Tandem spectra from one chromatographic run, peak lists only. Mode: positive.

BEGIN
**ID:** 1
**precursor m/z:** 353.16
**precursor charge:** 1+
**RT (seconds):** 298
n	m/z (Th)	INTENSITY
1	159.1169	3110
2	173.0961	3794
3	187.1118	3576
4	203.1068	3388
5	215.1068	3703
6	229.1223	4287
7	247.1317	3144
8	271.1324	4267
9	289.1430	4033
10	291.1221	4060
11	317.1391	4272
12	319.1176	4377
13	319.1548	4707
14	335.1501	4702
15	336.1463	6493
16	337.1278	4755
17	337.1646	5502
18	353.1585	9999
END

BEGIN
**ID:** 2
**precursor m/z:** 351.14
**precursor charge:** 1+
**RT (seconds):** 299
n	m/z (Th)	INTENSITY
1	145.1012	1470
2	159.1163	1512
3	171.1169	1601
4	199.1118	1526
5	227.1068	1755
6	241.1232	1566
7	245.1172	1792
8	269.1173	1529
9	287.1274	2846
10	289.1435	1472
11	305.1382	2314
12	315.1228	1778
13	317.1382	1804
14	333.1342	2697
15	334.1304	2859
16	334.1669	1826
17	335.1488	2279
18	351.1433	9999
END

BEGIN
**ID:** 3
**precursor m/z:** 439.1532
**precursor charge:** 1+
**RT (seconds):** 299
n	m/z (Th)	INTENSITY
1	95.0493	2129
2	107.0857	2073
3	135.0805	2098
4	227.1069	2315
5	255.1382	2320
6	257.1165	2296
7	287.1276	2185
8	313.1432	3593
9	315.1219	2881
10	341.1391	3486
11	357.1330	2163
12	359.1495	3803
13	375.1445	2522
14	377.1619	3249
15	387.1437	3816
16	405.1568	5712
17	423.1703	4450
18	439.1523	9999
END

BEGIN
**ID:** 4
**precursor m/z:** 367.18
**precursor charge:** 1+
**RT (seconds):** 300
n	m/z (Th)	INTENSITY
1	171.1173	4464
2	173.0960	4607
3	215.1070	4805
4	229.1227	5116
5	243.1378	5410
6	257.1170	4978
7	259.1334	4546
8	287.1273	6739
9	303.1227	6044
10	305.1378	7253
11	315.1226	4563
12	331.1544	4507
13	333.1331	9999
14	349.1254	6498
15	350.1247	4494
16	350.1646	5410
17	351.1444	9593
18	367.1756	9610
END

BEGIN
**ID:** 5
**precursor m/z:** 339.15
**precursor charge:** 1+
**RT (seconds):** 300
n	m/z (Th)	INTENSITY
1	111.0806	6346
2	145.1012	6815
3	159.1169	6176
4	173.0966	7569
5	229.1224	7576
6	231.1381	6357
7	233.1166	5962
8	257.1165	6286
9	259.1324	6492
10	275.1277	9999
11	277.1436	6666
12	293.1385	5948
13	303.1224	6552
14	305.1378	9452
15	321.1337	9068
16	322.1315	8386
17	322.1676	6460
18	323.1493	9594
END

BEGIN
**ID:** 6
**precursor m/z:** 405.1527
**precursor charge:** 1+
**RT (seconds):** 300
n	m/z (Th)	INTENSITY
1	93.0700	713
2	95.0492	719
3	109.0648	673
4	133.1013	704
5	159.0807	743
6	161.0967	655
7	171.1171	674
8	197.0959	657
9	216.1748	976
10	323.1271	751
11	341.1383	997
12	341.1748	715
13	359.1485	1061
14	360.1469	962
15	373.1322	765
16	387.1419	2141
17	388.1367	1243
18	405.1539	9999
END

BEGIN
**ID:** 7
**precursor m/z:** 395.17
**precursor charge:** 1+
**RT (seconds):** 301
n	m/z (Th)	INTENSITY
1	173.0962	4204
2	243.1373	3563
3	269.1171	3521
4	271.1329	4047
5	287.1282	3759
6	313.1429	3550
7	315.1218	4803
8	315.1588	4424
9	331.1177	3504
10	331.1547	5019
11	333.1328	5543
12	359.1496	4008
13	361.1277	8101
14	361.1659	5847
15	377.1634	5395
16	378.1561	5494
17	379.1353	7453
18	395.1690	9999
END

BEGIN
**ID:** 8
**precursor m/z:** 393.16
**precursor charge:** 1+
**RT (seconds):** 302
n	m/z (Th)	INTENSITY
1	89.0599	9999
2	133.0860	4865
3	241.1231	6066
4	255.1375	5134
5	269.1169	5353
6	283.1324	6146
7	287.1283	5416
8	301.1429	5542
9	311.1273	5085
10	313.1431	6487
11	329.1392	8436
12	331.1539	5322
13	347.1508	7656
14	357.1340	5609
15	359.1499	6518
16	375.1438	9318
17	376.1383	7495
18	377.1631	8462
END

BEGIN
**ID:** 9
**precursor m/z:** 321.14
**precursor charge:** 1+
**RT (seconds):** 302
n	m/z (Th)	INTENSITY
1	145.1013	6438
2	157.1011	6124
3	171.1169	6742
4	173.0961	6679
5	187.1112	6782
6	201.0902	6921
7	201.1274	5600
8	203.1079	6334
9	215.1078	7172
10	229.1221	8158
11	257.1180	7002
12	275.1281	9184
13	277.1541	5837
14	290.1020	5815
15	303.1251	9999
16	303.1581	8449
17	304.1192	6805
18	304.1551	9685
END

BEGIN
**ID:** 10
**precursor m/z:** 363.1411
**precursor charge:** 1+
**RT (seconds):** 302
n	m/z (Th)	INTENSITY
1	89.0597	1135
2	109.0649	1293
3	157.1011	1157
4	183.1172	1213
5	215.1067	1133
6	225.1271	1095
7	271.1326	1244
8	285.1117	1114
9	287.1378	1283
10	299.1281	1719
11	301.1435	1072
12	317.1385	2121
13	318.1357	1350
14	345.1333	2081
15	345.1717	1684
16	346.1298	1594
17	346.1678	1822
18	363.1436	9999
END

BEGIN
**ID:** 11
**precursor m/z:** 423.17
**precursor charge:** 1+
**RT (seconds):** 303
n	m/z (Th)	INTENSITY
1	89.0598	3720
2	133.0861	1847
3	173.0967	1727
4	257.1169	1777
5	271.1312	1826
6	299.1271	2208
7	313.1432	2236
8	341.1382	1893
9	343.1546	3552
10	359.1501	2729
11	361.1658	2352
12	387.1418	1958
13	389.1134	1883
14	389.1628	3029
15	405.1544	2479
16	406.1487	2715
17	407.1771	2861
18	423.1662	9999
END

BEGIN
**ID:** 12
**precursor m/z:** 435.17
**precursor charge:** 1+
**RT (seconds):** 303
n	m/z (Th)	INTENSITY
1	93.0700	1077
2	109.0649	976
3	119.0855	914
4	175.0756	989
5	189.0907	888
6	195.1169	925
7	297.1485	960
8	353.1396	900
9	355.1547	1003
10	371.1511	1055
11	372.1485	957
12	373.1679	1355
13	389.1603	1053
14	401.1619	1178
15	403.1390	893
16	404.1371	916
17	417.1564	2151
18	435.1671	9999
END

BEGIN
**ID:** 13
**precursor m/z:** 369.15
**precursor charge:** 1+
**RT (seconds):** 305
n	m/z (Th)	INTENSITY
1	215.1072	4126
2	229.1221	4084
3	243.1383	5327
4	245.1179	5644
5	287.1276	4392
6	289.1429	6235
7	291.1227	3991
8	305.1380	5888
9	307.1166	4431
10	307.1538	5278
11	317.1386	6581
12	333.1330	5781
13	335.1116	6537
14	335.1488	9999
15	351.1449	5039
16	352.1425	4560
17	353.1605	6933
18	369.1511	7485
END

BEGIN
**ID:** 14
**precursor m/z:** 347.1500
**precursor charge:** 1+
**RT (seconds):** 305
n	m/z (Th)	INTENSITY
1	107.0855	1224
2	119.0858	1196
3	157.1014	1465
4	161.0963	1166
5	172.1339	1889
6	173.0958	1261
7	175.0756	1103
8	199.1117	1200
9	227.1076	1016
10	241.1226	1123
11	255.1385	1099
12	283.1323	1496
13	301.1439	1905
14	302.1395	1395
15	329.1385	2264
16	330.1346	2036
17	330.1720	1080
18	347.1493	9999
END

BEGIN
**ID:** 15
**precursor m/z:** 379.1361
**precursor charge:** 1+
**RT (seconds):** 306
n	m/z (Th)	INTENSITY
1	211.1118	1434
2	227.1068	1483
3	229.1221	1578
4	241.1230	1417
5	255.1368	1435
6	287.1277	1566
7	301.1433	1531
8	315.1270	1582
9	315.1546	1588
10	317.1379	1638
11	333.1342	1809
12	343.1540	1632
13	345.1333	1889
14	361.1275	1988
15	361.1661	2160
16	362.1626	2651
17	363.1447	2439
18	379.1375	9999
END

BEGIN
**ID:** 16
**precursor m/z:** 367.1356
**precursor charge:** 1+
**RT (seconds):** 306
n	m/z (Th)	INTENSITY
1	215.1071	3591
2	229.1223	3357
3	275.1284	2741
4	285.1476	2754
5	287.1272	3960
6	303.1248	2842
7	303.1526	2778
8	305.1381	3774
9	331.1543	2822
10	333.1331	4819
11	333.1699	3095
12	336.1076	3474
13	349.1277	3535
14	349.1665	2973
15	350.1623	3830
16	351.1437	5405
17	351.1811	3008
18	367.1368	9999
END

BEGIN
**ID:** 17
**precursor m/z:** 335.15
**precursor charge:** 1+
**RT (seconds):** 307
n	m/z (Th)	INTENSITY
1	145.1016	1510
2	157.1015	2023
3	173.0956	1582
4	183.1169	1468
5	201.1275	1499
6	229.1222	2588
7	243.1374	2147
8	271.1328	2693
9	275.1297	1581
10	287.1393	1963
11	289.1443	2201
12	290.1400	1734
13	299.1273	2107
14	303.1330	1498
15	317.1398	3171
16	318.1359	3178
17	318.1723	1644
18	335.1487	9999
END

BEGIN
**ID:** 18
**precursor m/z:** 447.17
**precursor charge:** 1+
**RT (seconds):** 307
n	m/z (Th)	INTENSITY
1	83.0494	1090
2	89.0597	1020
3	95.0492	1354
4	97.0648	1048
5	109.0650	1338
6	135.0807	1274
7	137.0598	1067
8	151.0758	626
9	161.0958	1272
10	167.0702	951
11	173.0958	1088
12	181.0861	638
13	189.0912	967
14	201.0918	627
15	203.1068	1027
16	367.1415	1334
17	430.1588	1693
18	447.1652	9999
END

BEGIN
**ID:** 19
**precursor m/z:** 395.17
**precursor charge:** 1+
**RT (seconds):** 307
n	m/z (Th)	INTENSITY
1	215.1067	3450
2	243.1021	3079
3	243.1391	3068
4	257.1171	3683
5	269.1182	2973
6	313.1430	3812
7	315.1221	3643
8	315.1590	3838
9	331.1542	4407
10	333.1329	4856
11	343.1552	3737
12	359.1500	4100
13	361.1276	5899
14	361.1660	4640
15	377.1628	5117
16	378.1586	4554
17	379.1351	5137
18	395.1691	9999
END

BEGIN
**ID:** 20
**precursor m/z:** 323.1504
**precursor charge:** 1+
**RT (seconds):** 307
n	m/z (Th)	INTENSITY
1	133.1015	2164
2	145.1016	2373
3	157.1017	2015
4	159.1172	2242
5	173.0962	2392
6	187.1118	2003
7	189.0907	2088
8	203.1065	2376
9	217.1218	2688
10	231.1381	2178
11	259.1325	2690
12	261.1478	2012
13	277.1426	2580
14	279.1711	2369
15	292.1186	2276
16	305.1386	3816
17	306.1349	3908
18	323.1484	9999
END

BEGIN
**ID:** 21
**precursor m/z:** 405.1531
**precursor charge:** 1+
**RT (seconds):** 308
n	m/z (Th)	INTENSITY
1	89.0599	886
2	95.0492	735
3	109.0650	861
4	145.1013	820
5	173.0961	819
6	197.0966	730
7	211.1125	729
8	216.1749	1326
9	253.1226	788
10	341.1393	945
11	343.1538	726
12	359.1497	728
13	360.1486	871
14	387.1400	1411
15	387.1839	846
16	388.1406	794
17	388.1820	1075
18	405.1541	9999
END

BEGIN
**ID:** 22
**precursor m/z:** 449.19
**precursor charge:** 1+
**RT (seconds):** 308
n	m/z (Th)	INTENSITY
1	83.0493	1194
2	93.0699	1218
3	95.0491	1153
4	109.0649	1238
5	121.0649	1339
6	135.0805	1300
7	147.0808	1359
8	173.0967	1289
9	199.1113	1282
10	211.1119	1282
11	385.1287	1174
12	387.1425	1341
13	413.1594	1507
14	415.1352	1195
15	431.1740	1908
16	432.1650	2193
17	447.3464	2234
18	449.1889	9999
END

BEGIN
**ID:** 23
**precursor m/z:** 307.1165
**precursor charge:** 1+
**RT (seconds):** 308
n	m/z (Th)	INTENSITY
1	124.0757	991
2	131.0857	1044
3	159.0805	934
4	159.1169	1031
5	173.0955	959
6	187.1116	1229
7	191.1067	976
8	201.0912	1189
9	215.1067	1476
10	229.1221	990
11	243.1370	1000
12	261.1111	1034
13	261.1472	1216
14	262.1444	1045
15	289.1085	937
16	289.1445	1745
17	290.1400	1858
18	307.1152	9999
END

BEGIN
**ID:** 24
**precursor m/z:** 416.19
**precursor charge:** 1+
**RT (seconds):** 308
n	m/z (Th)	INTENSITY
1	95.0490	4884
2	109.0643	4012
3	157.1007	3921
4	163.0748	4023
5	187.1107	4484
6	203.1057	4206
7	229.1209	5447
8	243.1013	5481
9	275.1267	4799
10	303.1206	5600
11	317.1364	7347
12	321.1320	5712
13	335.1098	4816
14	335.1519	6349
15	363.1416	8283
16	381.1154	3938
17	381.1569	9999
18	399.1391	5250
END

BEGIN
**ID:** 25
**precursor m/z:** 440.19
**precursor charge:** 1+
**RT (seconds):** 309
n	m/z (Th)	INTENSITY
1	109.0650	3640
2	243.1026	3703
3	269.1174	3689
4	271.1326	4023
5	285.1115	3767
6	299.1278	5820
7	313.1431	4687
8	327.1252	4052
9	331.1537	4077
10	341.1389	6225
11	345.1336	4626
12	359.1498	9999
13	363.1449	3808
14	377.1626	8734
15	387.1413	7289
16	405.1540	9867
17	406.1563	3674
18	423.1679	9057
END

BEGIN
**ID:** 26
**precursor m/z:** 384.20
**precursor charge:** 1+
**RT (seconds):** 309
n	m/z (Th)	INTENSITY
1	89.0599	9999
2	215.1070	5043
3	243.1029	4497
4	257.1170	4946
5	261.1116	5454
6	275.1277	6928
7	285.1118	3984
8	289.1068	5654
9	289.1425	4006
10	303.1219	8647
11	303.1582	5488
12	307.1175	4191
13	321.1332	8842
14	331.1172	5205
15	331.1542	6166
16	349.1279	9838
17	349.1651	8359
18	367.1367	9691
END

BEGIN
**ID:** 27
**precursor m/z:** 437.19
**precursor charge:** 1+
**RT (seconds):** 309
n	m/z (Th)	INTENSITY
1	89.0595	2702
2	123.0804	2426
3	151.0753	2553
4	199.1115	2693
5	241.1225	2516
6	267.1378	2904
7	269.1171	2610
8	357.1328	3637
9	373.1676	3042
10	376.2088	3119
11	402.1567	2878
12	403.1322	3748
13	403.1855	2994
14	419.1314	2551
15	419.1800	2836
16	420.1696	3814
17	421.1435	3203
18	437.1902	9999
END

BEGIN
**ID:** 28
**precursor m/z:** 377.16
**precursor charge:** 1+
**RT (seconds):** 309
n	m/z (Th)	INTENSITY
1	95.0492	993
2	109.0647	1128
3	157.1014	1059
4	159.0803	1119
5	199.1122	953
6	253.1232	1052
7	257.1165	1189
8	267.1378	1042
9	271.1333	1361
10	285.1483	1291
11	313.1436	1754
12	331.1553	1594
13	332.1501	1157
14	341.1412	965
15	359.1507	2464
16	360.1458	2119
17	361.1665	1004
18	377.1599	9999
END

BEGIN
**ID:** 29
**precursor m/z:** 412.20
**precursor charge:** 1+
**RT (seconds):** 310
n	m/z (Th)	INTENSITY
1	109.0651	2649
2	173.0965	2812
3	271.1326	3371
4	285.1113	3108
5	285.1477	2697
6	289.1432	3015
7	299.1279	3105
8	303.1227	2849
9	313.1428	4148
10	317.1390	3078
11	331.1543	6196
12	349.1272	3930
13	349.1655	4128
14	359.1494	5283
15	377.1221	5146
16	377.1604	9999
17	395.1332	4306
18	395.1786	4729
END

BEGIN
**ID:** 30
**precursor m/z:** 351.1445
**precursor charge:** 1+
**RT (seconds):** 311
n	m/z (Th)	INTENSITY
1	189.0912	1665
2	199.1117	1789
3	203.1068	1677
4	241.1224	2043
5	243.1381	1756
6	245.1168	1954
7	259.1323	1711
8	269.1171	1637
9	287.1276	2868
10	289.1432	2002
11	305.1384	2683
12	317.1380	1886
13	333.1334	4304
14	333.1707	2035
15	334.1316	2492
16	334.1680	1849
17	335.1484	3217
18	351.1427	9999
END

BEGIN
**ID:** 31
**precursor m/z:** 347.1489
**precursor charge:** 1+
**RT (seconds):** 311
n	m/z (Th)	INTENSITY
1	95.0491	1154
2	145.1012	1200
3	172.1335	1605
4	189.0911	1254
5	199.1122	1199
6	227.1067	1445
7	235.0968	1171
8	241.1225	1285
9	255.1385	1501
10	283.1332	1311
11	287.1275	1151
12	301.1438	2126
13	302.1422	1383
14	307.1138	1302
15	329.1394	2186
16	330.1400	1655
17	330.1669	1701
18	347.1488	9999
END

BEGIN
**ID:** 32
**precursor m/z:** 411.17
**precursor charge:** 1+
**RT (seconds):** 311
n	m/z (Th)	INTENSITY
1	229.1222	4306
2	245.1171	3881
3	271.1330	4321
4	285.1479	5039
5	313.1427	5151
6	331.1172	4609
7	331.1540	7402
8	347.1487	3728
9	349.1313	4838
10	349.1618	5283
11	359.1496	7441
12	375.1423	3779
13	377.1156	5849
14	377.1633	9999
15	393.1568	3603
16	395.1241	4321
17	395.1781	6215
18	411.1644	8588
END

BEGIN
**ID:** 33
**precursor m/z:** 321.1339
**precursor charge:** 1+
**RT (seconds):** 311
n	m/z (Th)	INTENSITY
1	157.1013	2158
2	159.0803	1782
3	159.1173	1838
4	161.0964	1844
5	171.1170	1587
6	173.0959	1564
7	215.1070	2580
8	229.1221	2202
9	257.1162	2232
10	257.1543	1653
11	275.1281	2312
12	275.1647	1593
13	276.1245	1584
14	303.1240	2788
15	303.1595	1929
16	304.1199	2138
17	304.1552	2881
18	321.1326	9999
END

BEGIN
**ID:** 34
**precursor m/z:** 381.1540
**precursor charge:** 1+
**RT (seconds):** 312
n	m/z (Th)	INTENSITY
1	229.1221	3266
2	243.1380	2724
3	255.1384	2988
4	257.1170	3232
5	271.1329	3383
6	273.1488	2663
7	299.1278	2800
8	301.1432	4079
9	303.1224	2671
10	317.1389	4057
11	319.1545	4035
12	329.1384	3662
13	345.1346	3418
14	347.1497	5859
15	363.1451	4272
16	364.1384	2793
17	365.1607	4885
18	381.1529	9999
END

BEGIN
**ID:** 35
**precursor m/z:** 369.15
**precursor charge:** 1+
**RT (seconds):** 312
n	m/z (Th)	INTENSITY
1	189.0910	3559
2	203.1066	4060
3	215.1078	3466
4	217.1221	3720
5	245.1171	5590
6	271.1325	4287
7	287.1275	4062
8	289.1068	3640
9	289.1433	7236
10	305.1380	4592
11	307.1532	5585
12	317.1383	6259
13	335.1117	5961
14	335.1488	9999
15	351.1449	4231
16	353.1227	3947
17	353.1599	7904
18	369.1517	6493
END

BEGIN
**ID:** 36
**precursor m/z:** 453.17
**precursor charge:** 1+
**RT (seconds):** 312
n	m/z (Th)	INTENSITY
1	159.0808	5337
2	199.1112	5231
3	215.1073	5559
4	229.1214	6035
5	269.1170	6108
6	283.1323	5531
7	313.1423	6136
8	327.1593	6187
9	355.1546	6173
10	357.1349	5679
11	373.1308	5840
12	373.1660	9140
13	401.1629	6954
14	417.1555	5314
15	419.1295	6242
16	419.1792	9999
17	435.1673	5970
18	447.3463	6871
END

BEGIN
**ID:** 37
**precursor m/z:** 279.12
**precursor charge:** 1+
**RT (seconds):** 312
n	m/z (Th)	INTENSITY
1	99.0442	2954
2	101.0598	3359
3	109.0650	1857
4	123.0806	3252
5	131.0859	1769
6	139.0754	2805
7	159.0807	1867
8	159.1167	1911
9	173.0959	1781
10	187.1116	1770
11	215.1077	1892
12	233.1163	2470
13	234.1122	2978
14	261.1097	1926
15	261.1479	2871
16	262.1078	2263
17	262.1415	2593
18	279.1211	9999
END

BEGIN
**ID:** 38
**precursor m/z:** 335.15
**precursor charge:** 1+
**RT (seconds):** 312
n	m/z (Th)	INTENSITY
1	143.0857	1472
2	145.1010	1496
3	157.1013	1675
4	159.1165	1692
5	173.0957	1595
6	187.1120	1704
7	199.1119	1372
8	215.1057	1504
9	229.1220	1819
10	243.1385	1983
11	271.1326	2232
12	287.1385	2081
13	289.1441	2180
14	290.1407	1916
15	303.1332	1383
16	317.1388	2751
17	318.1363	2302
18	335.1482	9999
END

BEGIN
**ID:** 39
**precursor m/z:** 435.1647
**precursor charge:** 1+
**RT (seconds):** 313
n	m/z (Th)	INTENSITY
1	83.0494	886
2	89.0599	971
3	95.0491	1016
4	109.0649	997
5	119.0855	1001
6	151.0751	940
7	157.1016	911
8	297.1483	1023
9	325.1431	1044
10	355.1537	1156
11	371.1492	1316
12	373.1661	1117
13	389.1611	990
14	401.1593	898
15	417.1520	1616
16	418.1534	1078
17	419.1766	1710
18	435.1642	9999
END

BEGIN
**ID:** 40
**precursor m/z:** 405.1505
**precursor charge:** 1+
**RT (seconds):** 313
n	m/z (Th)	INTENSITY
1	83.0493	874
2	107.0856	777
3	109.0648	845
4	119.0854	847
5	177.0909	697
6	199.1115	746
7	216.1746	1283
8	313.1435	719
9	341.1390	853
10	343.1539	1059
11	359.1502	1028
12	360.1481	727
13	373.1297	820
14	387.1404	1289
15	387.1834	773
16	388.1354	1039
17	389.1609	854
18	405.1530	9999
END

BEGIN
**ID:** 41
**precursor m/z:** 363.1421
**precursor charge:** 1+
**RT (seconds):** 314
n	m/z (Th)	INTENSITY
1	105.0698	1344
2	123.0804	2031
3	171.1165	1525
4	183.1172	1279
5	211.1133	1243
6	215.1081	1263
7	239.1439	1271
8	253.1223	1213
9	271.1324	1415
10	299.1282	1732
11	317.1381	2096
12	327.1589	1352
13	345.1345	2322
14	345.1720	1450
15	346.1286	1559
16	346.1702	1586
17	347.1509	1665
18	363.1427	9999
END

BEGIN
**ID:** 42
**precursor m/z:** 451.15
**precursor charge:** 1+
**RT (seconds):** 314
n	m/z (Th)	INTENSITY
1	107.0856	1474
2	109.0653	2044
3	119.0856	1601
4	173.0967	1503
5	267.1380	1673
6	299.1275	1813
7	325.1432	1470
8	353.1393	1568
9	371.1509	2444
10	387.1440	1662
11	389.1602	2495
12	399.1441	1722
13	417.1544	3276
14	433.1422	2092
15	434.1882	1555
16	435.1642	2440
17	447.3473	1875
18	451.1518	9999
END

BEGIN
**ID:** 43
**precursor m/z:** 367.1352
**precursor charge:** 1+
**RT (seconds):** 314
n	m/z (Th)	INTENSITY
1	187.1120	2920
2	201.0909	3462
3	215.1071	3667
4	229.1221	3415
5	241.1227	2966
6	243.1016	3286
7	243.1384	3657
8	259.1331	3025
9	287.1276	3947
10	303.1224	4150
11	305.1377	4023
12	333.1328	6313
13	333.1697	2954
14	349.1260	4477
15	349.1663	3401
16	350.1628	3632
17	351.1437	7319
18	367.1363	9999
END

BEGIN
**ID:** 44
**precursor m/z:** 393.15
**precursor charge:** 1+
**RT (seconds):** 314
n	m/z (Th)	INTENSITY
1	157.1017	1269
2	241.1228	1394
3	269.1172	1239
4	283.1328	1412
5	285.1486	1310
6	287.1277	1164
7	301.1445	1272
8	313.1430	1230
9	329.1385	1749
10	329.1749	1120
11	331.1538	1363
12	347.1504	1553
13	357.1342	1329
14	359.1498	2049
15	375.1425	2339
16	376.1375	1483
17	377.1614	2485
18	393.1530	9999
END

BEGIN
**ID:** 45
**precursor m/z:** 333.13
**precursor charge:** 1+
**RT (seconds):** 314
n	m/z (Th)	INTENSITY
1	95.0493	1202
2	135.0804	1361
3	145.1012	1192
4	157.1013	1219
5	171.1170	1276
6	179.0345	1374
7	187.1119	1326
8	189.0909	1230
9	199.1119	1277
10	213.1273	1449
11	227.1060	1671
12	287.1293	1484
13	297.1481	1240
14	315.1237	1756
15	315.1605	1888
16	316.1207	1213
17	316.1559	1693
18	333.1327	9999
END

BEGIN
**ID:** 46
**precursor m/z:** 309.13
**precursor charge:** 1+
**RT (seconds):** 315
n	m/z (Th)	INTENSITY
1	119.0856	2215
2	157.1014	2463
3	161.0965	2081
4	203.1064	2866
5	217.1234	2285
6	218.1165	2888
7	236.1277	2715
8	245.1170	3235
9	246.1119	3962
10	247.1328	2418
11	263.1281	2712
12	264.1238	4670
13	278.1385	3674
14	291.1224	3176
15	292.1193	3423
16	292.1555	2849
17	293.1382	3535
18	309.1314	9999
END

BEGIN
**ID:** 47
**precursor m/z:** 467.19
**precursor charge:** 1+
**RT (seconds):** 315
n	m/z (Th)	INTENSITY
1	89.0598	9999
2	133.0857	6563
3	167.0704	4698
4	281.1163	5028
5	329.1380	4464
6	341.1381	5042
7	343.1559	4914
8	359.1503	4517
9	369.1324	4705
10	387.1385	7311
11	387.1812	5397
12	405.1501	5861
13	415.1774	4985
14	431.1712	4500
15	433.1404	9219
16	433.1937	4461
17	447.3464	7201
18	451.1565	6084
END

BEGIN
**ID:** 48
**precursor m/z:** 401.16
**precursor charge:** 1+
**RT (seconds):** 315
n	m/z (Th)	INTENSITY
1	95.0493	1572
2	109.0647	1811
3	147.0801	1556
4	187.1119	1720
5	215.1075	2159
6	217.1223	1810
7	303.1223	1996
8	303.1581	1648
9	307.1169	1847
10	321.1335	3281
11	339.1449	2651
12	349.1278	2771
13	349.1655	1824
14	353.1219	2115
15	367.1386	4785
16	385.0613	3183
17	385.1502	2013
18	401.1635	9999
END

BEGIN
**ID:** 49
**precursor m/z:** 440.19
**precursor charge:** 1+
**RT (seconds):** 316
n	m/z (Th)	INTENSITY
1	109.0651	3703
2	215.1073	4145
3	257.1181	3637
4	271.1328	4338
5	299.1280	5048
6	313.1428	6137
7	317.1382	3742
8	331.1537	4367
9	341.1378	4719
10	345.1342	6201
11	359.1495	9999
12	363.1459	5014
13	373.1271	3938
14	377.1602	8027
15	387.1425	8388
16	405.1552	8622
17	406.1606	4743
18	423.1655	6464
END

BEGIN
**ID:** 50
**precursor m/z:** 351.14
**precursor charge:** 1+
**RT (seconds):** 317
n	m/z (Th)	INTENSITY
1	157.1010	2114
2	173.0966	2013
3	189.0910	1904
4	199.1122	2386
5	227.1067	1885
6	245.1178	1924
7	259.1328	2032
8	271.1326	2093
9	287.1281	2688
10	289.1431	1911
11	305.1376	2441
12	315.1221	1980
13	317.1381	2885
14	333.1335	3469
15	334.1333	2048
16	334.1680	2342
17	335.1488	3464
18	351.1428	9999
END

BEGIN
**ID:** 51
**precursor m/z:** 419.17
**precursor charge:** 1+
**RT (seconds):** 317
n	m/z (Th)	INTENSITY
1	93.0699	876
2	109.0648	1193
3	119.0857	954
4	121.1010	1011
5	123.0806	883
6	133.1014	985
7	135.0807	821
8	147.0803	963
9	179.0704	866
10	211.1126	825
11	241.1218	967
12	309.1462	1008
13	327.1585	835
14	355.1553	842
15	357.1698	929
16	401.1632	1374
17	402.1533	1323
18	419.1705	9999
END

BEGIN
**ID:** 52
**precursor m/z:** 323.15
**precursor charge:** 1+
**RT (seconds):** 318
n	m/z (Th)	INTENSITY
1	123.0805	2115
2	133.1011	1993
3	145.1008	1924
4	171.1171	2187
5	189.0908	2121
6	203.1069	2284
7	217.1231	3525
8	231.1378	2132
9	245.1165	2268
10	259.1328	2666
11	261.1479	2766
12	277.1434	2387
13	292.1186	2009
14	305.1385	3667
15	305.1743	2324
16	306.1351	3259
17	307.1546	1958
18	323.1479	9999
END

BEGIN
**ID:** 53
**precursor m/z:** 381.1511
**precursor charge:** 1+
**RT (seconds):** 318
n	m/z (Th)	INTENSITY
1	157.1013	2656
2	213.1272	2522
3	215.1071	2724
4	229.1222	3520
5	257.1169	3200
6	271.1326	3174
7	273.1483	2502
8	275.1276	2469
9	299.1272	2629
10	301.1429	4934
11	317.1377	4123
12	319.1533	4387
13	329.1383	3125
14	335.1485	2824
15	347.1489	6537
16	363.1441	4057
17	365.1601	5146
18	381.1527	9999
END

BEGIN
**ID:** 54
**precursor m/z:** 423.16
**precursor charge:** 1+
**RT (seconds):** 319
n	m/z (Th)	INTENSITY
1	225.1269	1798
2	239.1069	1875
3	253.1230	1804
4	283.1329	1953
5	297.1480	2191
6	299.1274	2680
7	313.1429	2131
8	325.1443	1854
9	343.1548	3086
10	345.1339	1913
11	359.1500	2273
12	361.1648	2810
13	371.1506	2138
14	388.1387	2030
15	389.1622	3593
16	405.1533	2571
17	407.1759	3215
18	423.1629	9999
END

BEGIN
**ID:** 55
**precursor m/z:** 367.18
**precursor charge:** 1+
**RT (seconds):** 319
n	m/z (Th)	INTENSITY
1	159.1170	3942
2	171.1169	3993
3	187.1116	3904
4	215.1073	4100
5	229.1223	4141
6	243.1381	4498
7	257.1176	3897
8	259.1331	4611
9	285.1479	4165
10	287.1274	4811
11	303.1280	3935
12	305.1380	5336
13	333.1332	8941
14	349.1272	4684
15	349.1616	3839
16	350.1647	5010
17	351.1437	9044
18	367.1748	9999
END

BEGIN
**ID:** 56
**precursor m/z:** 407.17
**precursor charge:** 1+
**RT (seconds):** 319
n	m/z (Th)	INTENSITY
1	209.1316	1537
2	211.1116	1669
3	227.1069	1456
4	283.1320	1979
5	297.1479	1431
6	301.1429	1566
7	315.1590	1509
8	325.1422	1416
9	329.1391	1782
10	343.1535	2539
11	371.1494	1665
12	373.1232	1710
13	373.1694	1871
14	389.1623	2361
15	390.1548	2042
16	391.1321	1798
17	391.1837	1594
18	407.1695	9999
END

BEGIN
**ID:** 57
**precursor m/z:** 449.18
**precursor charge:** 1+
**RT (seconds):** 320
n	m/z (Th)	INTENSITY
1	89.0598	8699
2	95.0491	6004
3	99.0442	6104
4	109.0650	8181
5	111.0441	6186
6	119.0858	6468
7	133.1014	6345
8	155.0705	5672
9	175.0751	5727
10	279.1369	5999
11	369.1702	6181
12	386.1631	6022
13	387.1435	5486
14	417.1573	5663
15	431.1764	9999
16	432.1673	6858
17	433.1482	5995
18	447.3466	8913
END

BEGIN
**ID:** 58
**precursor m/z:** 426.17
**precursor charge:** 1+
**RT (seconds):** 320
n	m/z (Th)	INTENSITY
1	257.1172	4553
2	299.1278	4074
3	303.1224	4521
4	313.1061	3764
5	317.1389	5126
6	327.1216	3618
7	327.1601	4658
8	331.1177	5795
9	331.1545	3957
10	345.1335	8017
11	345.1707	5395
12	349.1294	5004
13	363.1444	7323
14	373.1242	5493
15	373.1684	5966
16	391.1330	9999
17	391.1836	7582
18	409.1462	7909
END

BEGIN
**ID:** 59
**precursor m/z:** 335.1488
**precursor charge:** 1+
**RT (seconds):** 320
n	m/z (Th)	INTENSITY
1	133.1015	1387
2	145.1017	1437
3	157.1010	1587
4	159.0807	1533
5	173.0963	1609
6	187.1123	1573
7	215.1065	1647
8	225.1278	1627
9	229.1227	2208
10	243.1386	1946
11	257.1161	1365
12	271.1328	2208
13	289.1434	2285
14	299.1270	1756
15	317.1386	3676
16	318.1380	2235
17	318.1696	1924
18	335.1485	9999
END

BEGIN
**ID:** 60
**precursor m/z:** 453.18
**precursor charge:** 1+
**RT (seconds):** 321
n	m/z (Th)	INTENSITY
1	95.0492	5361
2	135.0805	5526
3	227.1065	5110
4	241.1230	4906
5	269.1171	4664
6	299.1279	4876
7	311.1268	4592
8	329.1400	5794
9	355.1542	6287
10	373.1238	5590
11	373.1667	9999
12	389.1606	5033
13	391.1813	5662
14	401.1603	6605
15	419.1767	9260
16	435.1641	5352
17	437.1905	5858
18	447.3493	6261
END

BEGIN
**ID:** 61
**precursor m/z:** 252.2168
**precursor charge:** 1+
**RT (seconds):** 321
n	m/z (Th)	INTENSITY
1	104.1070	4907
2	105.0700	4641
3	107.0855	4877
4	119.0854	5151
5	133.1012	6166
6	147.0804	6728
7	151.0759	6049
8	161.0963	7128
9	165.0911	6015
10	175.0754	4594
11	175.1116	6088
12	189.0912	5502
13	193.0855	8534
14	193.1217	5327
15	207.1020	7270
16	207.1594	5444
17	217.1225	6225
18	235.1324	9999
END

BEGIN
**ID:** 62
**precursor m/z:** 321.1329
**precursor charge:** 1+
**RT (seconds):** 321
n	m/z (Th)	INTENSITY
1	119.0857	1535
2	121.1011	1467
3	157.1013	1888
4	159.1171	1465
5	171.1169	1987
6	187.1117	1589
7	201.0912	1716
8	215.1069	1976
9	229.1218	1788
10	257.1166	1889
11	257.1540	1964
12	275.1272	2035
13	285.1484	1553
14	303.1229	2120
15	303.1592	2978
16	304.1211	1656
17	304.1559	2169
18	321.1320	9999
END

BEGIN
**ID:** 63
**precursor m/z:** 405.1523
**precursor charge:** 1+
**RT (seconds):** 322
n	m/z (Th)	INTENSITY
1	93.0703	796
2	95.0492	928
3	109.0651	904
4	157.1018	825
5	161.0967	839
6	195.1177	801
7	216.1749	1340
8	281.1180	895
9	341.1397	1123
10	341.1774	792
11	343.1548	1199
12	359.1507	1017
13	361.1701	792
14	387.1385	1195
15	387.1833	990
16	388.1364	1084
17	389.1616	961
18	405.1541	9999
END

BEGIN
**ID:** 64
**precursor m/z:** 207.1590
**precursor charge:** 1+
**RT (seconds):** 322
n	m/z (Th)	INTENSITY
1	84.9599	9999
2	89.0598	4499
3	101.0598	897
4	101.0962	578
5	102.9703	1608
6	105.0701	405
7	119.0855	480
8	120.9808	429
9	125.9863	1488
10	133.0860	647
11	143.9969	3176
12	147.0803	528
13	149.0599	888
14	161.0960	510
15	165.1143	583
16	184.9695	809
17	189.0548	373
18	189.0910	373
END

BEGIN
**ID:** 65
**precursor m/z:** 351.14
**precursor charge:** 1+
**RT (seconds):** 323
n	m/z (Th)	INTENSITY
1	133.1011	1446
2	215.1074	1383
3	243.1386	1730
4	245.1173	1385
5	271.1328	1623
6	287.1284	1994
7	287.1643	1461
8	289.1434	1564
9	305.1378	2308
10	315.1221	1564
11	315.1591	1769
12	317.1386	1869
13	333.1337	2934
14	333.1706	1537
15	334.1336	1605
16	334.1671	1958
17	335.1487	2922
18	351.1429	9999
END

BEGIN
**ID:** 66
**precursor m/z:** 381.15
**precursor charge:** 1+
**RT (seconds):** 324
n	m/z (Th)	INTENSITY
1	157.1013	2715
2	215.1069	2641
3	229.1222	3652
4	255.1372	2917
5	257.1178	2671
6	271.1327	2929
7	299.1274	2654
8	301.1429	4480
9	303.1231	3222
10	317.1386	3508
11	319.1538	4731
12	329.1380	3772
13	345.1335	2888
14	347.1492	7016
15	363.1448	4191
16	364.1377	2746
17	365.1601	6362
18	381.1529	9999
END

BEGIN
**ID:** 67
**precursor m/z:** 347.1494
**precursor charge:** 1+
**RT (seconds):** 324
n	m/z (Th)	INTENSITY
1	107.0857	1094
2	109.0648	1045
3	119.0857	1182
4	157.1014	1503
5	159.1173	1307
6	161.0964	1267
7	185.0964	1165
8	213.1274	1263
9	227.1071	1152
10	255.1389	1648
11	269.1176	1025
12	283.1335	1424
13	301.1430	2287
14	329.1381	2790
15	329.1776	1124
16	330.1366	1103
17	330.1726	1141
18	347.1490	9999
END

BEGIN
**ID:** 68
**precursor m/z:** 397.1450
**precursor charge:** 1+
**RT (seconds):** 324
n	m/z (Th)	INTENSITY
1	114.0918	2783
2	123.0806	2556
3	215.1071	2807
4	229.1220	3149
5	243.1381	3137
6	245.1172	2824
7	257.1179	2595
8	271.1328	3181
9	289.1434	3203
10	299.1271	3178
11	303.1224	2929
12	317.1380	4421
13	335.1486	4611
14	345.1328	4958
15	345.1707	3227
16	363.1440	9999
17	381.1537	7177
18	397.1407	6362
END

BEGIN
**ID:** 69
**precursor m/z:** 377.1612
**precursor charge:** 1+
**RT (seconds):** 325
n	m/z (Th)	INTENSITY
1	107.0855	1019
2	123.0807	1681
3	147.0812	1050
4	171.1169	1254
5	175.0756	1059
6	190.1222	1120
7	229.1223	1197
8	239.1441	1100
9	267.1375	1125
10	285.1479	1161
11	299.1278	1067
12	313.1427	1442
13	331.1540	1422
14	332.1521	1228
15	359.1495	2353
16	360.1453	1677
17	361.1703	1061
18	377.1590	9999
END

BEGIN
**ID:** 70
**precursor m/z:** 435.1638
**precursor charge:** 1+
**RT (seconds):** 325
n	m/z (Th)	INTENSITY
1	95.0493	1227
2	159.0811	1171
3	173.0961	1008
4	283.1337	1085
5	311.1266	1009
6	311.1628	1028
7	343.1556	1076
8	353.1761	1016
9	355.1538	1338
10	371.1483	1269
11	373.1678	1311
12	375.1459	1019
13	399.1432	1170
14	401.1626	1798
15	403.1400	1176
16	417.1509	2080
17	419.1749	1418
18	435.1633	9999
END

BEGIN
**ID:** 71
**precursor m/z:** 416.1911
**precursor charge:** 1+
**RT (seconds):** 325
n	m/z (Th)	INTENSITY
1	107.0853	4084
2	109.0646	4619
3	165.0902	3818
4	173.0953	3879
5	199.1104	4504
6	217.0856	4245
7	275.1261	4206
8	289.1416	4130
9	303.1201	4912
10	307.1172	3874
11	317.1370	5385
12	321.1318	4919
13	335.1474	9218
14	349.1259	5092
15	363.1429	5761
16	375.1403	3833
17	381.1568	9999
18	399.1361	6860
END

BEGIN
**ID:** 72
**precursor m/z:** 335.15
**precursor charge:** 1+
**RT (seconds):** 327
n	m/z (Th)	INTENSITY
1	119.0858	1356
2	145.1008	1348
3	157.1014	1317
4	171.1163	1509
5	183.1169	1318
6	187.1117	1455
7	199.1117	1452
8	213.1275	1333
9	229.1220	2274
10	243.1378	1750
11	271.1328	2470
12	289.1433	2602
13	299.1270	1645
14	317.1387	3098
15	318.1367	1587
16	318.1696	1465
17	319.1541	1206
18	335.1479	9999
END

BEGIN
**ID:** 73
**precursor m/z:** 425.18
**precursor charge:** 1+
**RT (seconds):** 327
n	m/z (Th)	INTENSITY
1	229.1230	3506
2	255.1377	4243
3	287.1279	3745
4	301.1428	4135
5	317.1381	3454
6	327.1590	4108
7	329.1385	3816
8	343.1541	3632
9	345.1350	4951
10	345.1689	5195
11	363.1412	6000
12	373.1668	5048
13	390.1612	3391
14	391.1331	8598
15	391.1848	5849
16	407.1738	3430
17	409.1422	5532
18	425.1835	9999
END

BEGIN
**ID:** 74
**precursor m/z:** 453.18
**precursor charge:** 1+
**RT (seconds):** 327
n	m/z (Th)	INTENSITY
1	83.0493	4873
2	109.0649	4914
3	123.0804	4783
4	213.0908	4619
5	285.1479	4638
6	313.1449	5626
7	355.1541	5858
8	359.1501	5179
9	371.1492	6320
10	373.1662	8932
11	389.1592	4917
12	391.1378	4660
13	391.1760	4865
14	401.1629	5044
15	419.1761	9999
16	435.1612	6003
17	437.1873	6731
18	447.3472	7499
END

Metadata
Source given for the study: environmental samples
MS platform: Q Exactive
Study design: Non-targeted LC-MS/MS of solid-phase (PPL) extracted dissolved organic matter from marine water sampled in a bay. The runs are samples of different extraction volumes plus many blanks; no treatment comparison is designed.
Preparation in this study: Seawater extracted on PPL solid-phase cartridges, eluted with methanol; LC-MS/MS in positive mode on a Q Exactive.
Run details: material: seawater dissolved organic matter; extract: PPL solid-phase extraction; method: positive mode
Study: Marine DOM Hawaii K-Bay Survey
